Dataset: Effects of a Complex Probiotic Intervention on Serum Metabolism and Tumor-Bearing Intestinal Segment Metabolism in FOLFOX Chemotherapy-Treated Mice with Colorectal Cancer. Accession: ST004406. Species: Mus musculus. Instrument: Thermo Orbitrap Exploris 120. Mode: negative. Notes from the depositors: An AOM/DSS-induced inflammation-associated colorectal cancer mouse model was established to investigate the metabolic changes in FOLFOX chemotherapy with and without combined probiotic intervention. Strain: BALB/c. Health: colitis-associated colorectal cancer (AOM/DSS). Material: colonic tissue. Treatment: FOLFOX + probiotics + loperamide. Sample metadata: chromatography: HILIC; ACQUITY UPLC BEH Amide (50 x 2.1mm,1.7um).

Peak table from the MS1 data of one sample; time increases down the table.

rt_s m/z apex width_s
104 875.575 3.0e5 6
104 518.359 2.9e5 6
104 786.575 2.6e5 6
104 214.108 2.5e5 24
104 366.134 2.0e5 13
104 112.015 2.0e5 27
104 835.512 1.8e5 6
104 307.094 1.6e5 3
104 862.532 1.5e5 5
104 248.079 1.4e5 15
104 798.576 1.3e5 5
105 803.589 1.1e6 5
105 229.155 1.0e6 7
105 146.027 9.1e5 6
105 747.563 8.1e5 5
105 110.975 7.4e5 4
105 361.124 6.5e5 13
105 837.595 2.8e5 7
105 374.075 2.7e5 4
105 846.559 2.2e5 7
105 630.375 2.0e5 5
105 156.066 1.7e5 36
105 166.061 1.6e5 34
105 182.031 1.4e5 20
106 979.629 1.1e6 3
106 83.025 8.7e5 30
106 626.344 6.9e5 5
106 492.344 5.4e5 6
106 929.513 3.7e5 5
106 893.549 3.2e5 3
106 392.181 2.3e5 4
106 138.055 2.2e5 5
106 340.033 2.1e5 3
106 162.022 2.0e5 3
106 70.030 1.7e5 4
106 158.988 1.6e5 24
106 209.045 1.4e5 15
106 411.106 1.4e5 3
106 605.319 1.2e6 5
106 578.300 8.0e5 5
106 555.136 7.1e5 3
106 359.067 6.3e5 4
106 490.329 5.6e5 4
106 313.041 5.1e5 3
106 335.022 3.8e5 3
106 371.242 3.7e5 11
106 378.015 3.5e5 3
106 469.091 3.3e5 3
106 733.548 3.2e5 4
106 350.996 2.9e5 3
106 299.046 2.8e5 3
106 375.041 2.8e5 4
106 455.110 2.7e5 3
106 376.096 2.6e5 3
106 641.355 2.5e5 5
106 315.020 2.5e5 3
106 451.080 2.4e5 3
106 604.322 2.4e5 3
106 629.316 2.3e5 11
106 895.565 2.0e5 3
106 120.012 1.9e5 3
106 468.106 1.9e5 3
106 644.354 1.8e5 4
106 315.038 1.8e5 3
106 564.365 1.7e5 3
106 373.051 1.7e5 3
106 112.003 1.6e5 34
106 113.024 1.5e5 27
106 179.037 1.4e5 29
107 905.515 1.5e6 4
107 869.552 1.3e6 4
107 485.090 5.7e5 15
107 98.394 4.8e5 3
107 362.041 4.8e5 3
107 340.059 4.5e5 4
107 742.384 3.1e5 3
107 434.238 2.4e5 7
107 549.290 2.3e5 3
107 933.545 1.9e5 3
107 307.075 1.5e5 3
107 72.009 1.4e5 31
107 540.164 1.3e5 3
108 528.307 1.1e6 5
108 907.529 1.1e6 4
108 488.313 7.4e5 5
108 740.369 5.4e5 4
108 867.536 5.0e5 4
108 526.292 4.8e5 5
108 423.154 4.2e5 5
108 541.324 3.5e5 4
108 386.074 3.4e5 9
108 486.297 3.1e5 4
108 656.337 2.5e5 4
108 219.977 2.4e5 21
108 235.973 2.4e5 23
108 527.308 2.3e5 3
108 360.158 2.3e5 5
108 546.316 2.2e5 3
108 898.587 1.8e5 3
108 119.016 1.8e5 21
108 454.118 1.7e5 7
108 172.957 1.7e5 18
108 565.264 1.6e5 3
108 174.022 1.5e5 11
108 653.340 1.5e5 3
108 226.082 1.4e6 4
108 538.349 1.2e6 5
108 73.029 6.7e5 34
108 654.323 6.5e5 5
108 581.363 6.2e5 4
108 693.380 6.0e5 3
108 913.575 5.8e5 3
108 967.549 5.8e5 3
108 144.030 5.0e5 36
108 630.385 4.4e5 3
108 103.039 3.9e5 7
108 98.171 3.6e5 3
108 563.248 3.2e5 5
108 272.095 3.0e5 4
108 104.034 3.0e5 13
108 183.027 3.0e5 13
108 843.537 2.9e5 4
108 666.359 2.9e5 5
108 970.523 2.6e5 3
108 388.178 2.5e5 7
108 86.024 2.5e5 28
108 201.112 2.5e5 4
108 983.523 2.3e5 3
108 520.256 2.2e5 3
108 429.080 1.9e5 3
108 120.020 1.7e5 28
108 236.991 1.7e5 20
108 74.024 1.7e5 20
108 943.503 1.6e5 3
108 395.032 1.4e5 10
108 325.113 1.3e5 7
109 98.395 1.6e6 3
109 286.103 8.4e5 3
109 98.506 7.1e5 4
109 581.320 5.5e5 5
109 547.275 5.1e5 4
109 544.300 5.0e5 4
109 95.025 4.5e5 24
109 203.022 4.0e5 23
109 560.274 3.9e5 3
109 554.302 3.6e5 4
109 262.059 3.4e5 3
109 99.021 2.1e5 6
109 146.024 2.0e5 31
109 615.233 2.0e5 4
109 572.240 1.9e5 3
110 100.004 1.6e6 36
110 450.297 1.0e6 5
110 109.040 1.0e6 17
110 293.175 9.7e5 43
110 130.014 8.2e5 19
110 871.527 6.9e5 3
110 210.016 6.5e5 9
110 517.281 5.5e5 4
110 856.505 5.3e5 3
110 899.588 5.0e5 3
110 518.284 4.6e5 5
110 596.286 4.6e5 3
110 247.111 4.6e5 4
110 855.499 4.2e5 4
110 777.382 3.7e5 3
110 977.587 3.6e5 3
110 148.040 3.2e5 22
110 612.259 3.2e5 3
110 599.259 2.9e5 3
110 308.000 1.8e5 34
110 219.175 1.6e5 43
110 125.899 1.5e5 18
110 832.509 1.3e6 3
110 1037.579 1.0e6 3
110 652.310 8.2e5 3
110 616.345 6.6e5 3
110 190.017 6.1e5 3
110 92.726 5.8e5 3
110 608.392 4.8e5 4
110 670.356 4.7e5 6
110 111.947 4.6e5 36
110 179.032 4.2e5 13
110 676.309 4.1e5 3
110 537.232 4.0e5 4
110 499.276 3.8e5 4
110 951.572 3.7e5 3
110 95.280 3.5e5 3
110 534.258 3.2e5 3
110 92.837 2.7e5 3
110 1035.563 2.5e5 3
110 453.164 2.2e5 3
110 845.552 2.1e5 3
110 358.197 2.1e5 3
110 494.240 2.0e5 3
110 254.220 1.8e5 29
111 808.509 1.4e6 3
111 986.558 1.1e6 3
111 1009.548 7.2e5 3
111 90.059 5.6e5 3
111 488.089 5.6e5 12
111 873.573 5.1e5 3
111 429.097 3.8e5 3
111 90.170 2.8e5 3
111 277.050 2.1e5 25
111 421.192 2.1e5 3
111 191.013 1.8e5 5
111 343.052 1.7e5 5
111 957.627 1.7e5 3
111 127.014 1.3e5 4
111 250.950 1.5e6 6
111 782.495 1.3e6 3
111 610.296 1.1e6 3
111 233.029 1.0e6 30
111 321.049 9.0e5 5
111 959.643 9.0e5 3
111 628.308 7.7e5 5
111 626.269 6.5e5 3
111 275.008 6.4e5 5
111 272.040 6.1e5 7
111 1011.562 5.9e5 3
111 250.057 5.0e5 4
111 119.034 4.9e5 6
111 1037.643 4.4e5 3
111 392.032 4.2e5 15
111 215.018 2.8e5 4
111 434.266 2.8e5 3
111 984.539 2.6e5 3
111 177.990 2.4e5 8
111 169.061 2.4e5 11
111 268.030 2.3e5 35
111 160.935 2.0e5 6
111 477.216 1.8e5 3
111 611.365 1.7e5 3
112 258.054 1.5e6 6
112 476.276 9.6e5 3
112 224.067 7.7e5 8
112 848.402 7.5e5 3
112 784.509 7.4e5 3
112 251.977 6.1e5 4
112 414.125 5.5e5 5
112 236.041 5.2e5 4
112 864.375 5.1e5 3
112 309.014 4.9e5 3
112 700.404 4.8e5 3
112 737.382 4.8e5 3
112 534.354 4.4e5 3
112 853.591 4.3e5 3
112 698.387 4.3e5 3
112 831.499 3.5e5 3
112 401.026 3.4e5 3
112 775.339 2.9e5 3
112 756.391 2.7e5 3
112 422.266 2.7e5 3
112 276.036 2.7e5 9
112 126.030 2.3e5 6
112 777.574 1.9e5 3
112 356.170 1.7e5 15
112 227.066 1.7e5 11
112 287.062 1.4e5 4
112 415.268 1.3e5 5
113 583.335 1.1e6 4
113 74.932 7.7e5 3
113 521.259 7.4e5 5
113 508.339 5.4e5 4
113 556.317 5.4e5 4
113 760.510 5.0e5 4
113 606.375 4.8e5 4
113 624.385 4.7e5 3
113 621.386 4.5e5 4
113 293.036 4.2e5 4
113 710.363 4.1e5 3
113 759.365 4.0e5 3
113 985.547 3.8e5 3
113 664.378 3.4e5 2
113 758.495 3.4e5 4
113 680.351 3.4e5 3
113 158.082 2.7e5 3
113 114.936 2.1e5 43
113 114.056 1.9e5 26
113 157.025 1.7e5 18
113 180.077 1.6e5 9
113 115.998 1.3e5 3
113 432.222 1.4e6 5
113 942.467 1.3e6 3
113 568.360 5.5e5 4
113 477.139 3.4e5 3
113 704.362 2.8e5 3
113 118.014 2.6e5 36
113 171.040 1.9e5 9
114 263.039 1.3e6 7
114 788.418 1.3e6 3
114 853.433 1.2e6 4
114 457.061 1.2e6 3
114 1058.513 1.0e6 3
114 506.323 8.5e5 4
114 280.066 8.3e5 7
114 352.123 5.5e5 7
114 366.104 3.4e5 7
114 279.012 3.1e5 3
114 223.038 3.1e5 3
114 531.303 2.2e5 3
115 825.214 9.0e5 4
115 914.436 6.6e5 4
115 504.307 6.0e5 4
115 841.188 5.1e5 3
115 572.131 4.2e5 4
115 637.307 3.5e5 3
115 72.993 2.7e5 44
115 656.340 1.5e5 5
115 281.050 1.4e6 7
115 608.354 7.3e5 3
115 1071.313 6.5e5 3
115 798.380 5.7e5 4
115 305.046 4.9e5 6
115 1093.479 4.8e5 3
115 827.410 3.2e5 4
115 696.369 3.1e5 6
115 188.056 2.5e5 8
115 360.111 2.5e5 6
115 235.108 2.2e5 3
115 114.025 2.1e5 6
115 904.184 1.6e5 4
116 852.435 1.5e6 3
116 573.105 1.2e6 5
116 630.325 1.1e6 4
116 975.638 9.0e5 3
116 189.055 7.6e5 6
116 530.300 7.5e5 5
116 587.360 5.3e5 6
116 672.333 5.2e5 4
116 608.295 3.9e5 3
116 339.074 3.1e5 4
116 83.155 2.5e5 3
116 663.130 2.5e5 3
116 774.439 2.2e5 3
116 1038.448 2.1e5 3
116 502.291 1.9e5 3
116 365.089 1.6e5 6
116 498.351 1.5e5 3
116 169.040 1.5e5 7
117 596.391 1.3e6 3
117 1014.451 9.0e5 3
117 566.380 8.5e5 3
117 115.021 7.1e5 6
117 453.164 6.8e5 2
117 390.168 6.8e5 3
117 582.340 6.3e5 3
117 265.118 5.7e5 3
117 543.302 4.8e5 4
117 961.622 4.8e5 3
117 592.321 4.2e5 3
117 551.146 3.9e5 3
117 573.129 3.5e5 5
117 552.328 3.3e5 3
117 734.372 3.1e5 3
117 541.288 2.9e5 3
117 590.305 2.8e5 3
117 352.088 2.6e5 6
117 293.032 2.5e5 3
117 282.082 2.5e5 7
117 768.355 1.9e5 3
117 273.127 1.8e5 3
117 925.731 1.6e5 3
117 219.009 1.3e5 5
117 466.292 1.1e6 3
117 291.056 8.9e5 5
117 307.033 8.7e5 5
117 212.082 8.3e5 7
117 353.054 7.2e5 11
117 290.059 6.5e5 8
117 331.072 6.4e5 7
117 636.103 4.7e5 7
117 252.086 4.3e5 2
117 620.130 4.1e5 8
117 469.104 3.7e5 6
117 565.285 3.6e5 5
117 563.269 3.4e5 3
117 581.261 2.6e5 5
117 593.111 2.5e5 6
117 485.084 2.3e5 8
117 658.086 1.9e5 7
117 609.084 1.4e5 8
118 241.092 6.3e5 4
118 988.436 6.2e5 3
118 129.019 5.9e5 49
118 346.062 5.6e5 4
118 736.351 4.5e5 2
118 438.124 4.3e5 3
118 248.081 3.3e5 3
118 261.054 2.9e5 17
118 254.033 2.4e5 8
118 313.050 1.9e5 3
118 279.997 1.6e5 3
118 367.098 1.4e5 7
118 264.020 1.4e5 4
119 540.365 1.2e6 3
119 249.078 1.1e6 4
119 537.254 1.1e6 3
119 570.376 9.5e5 3
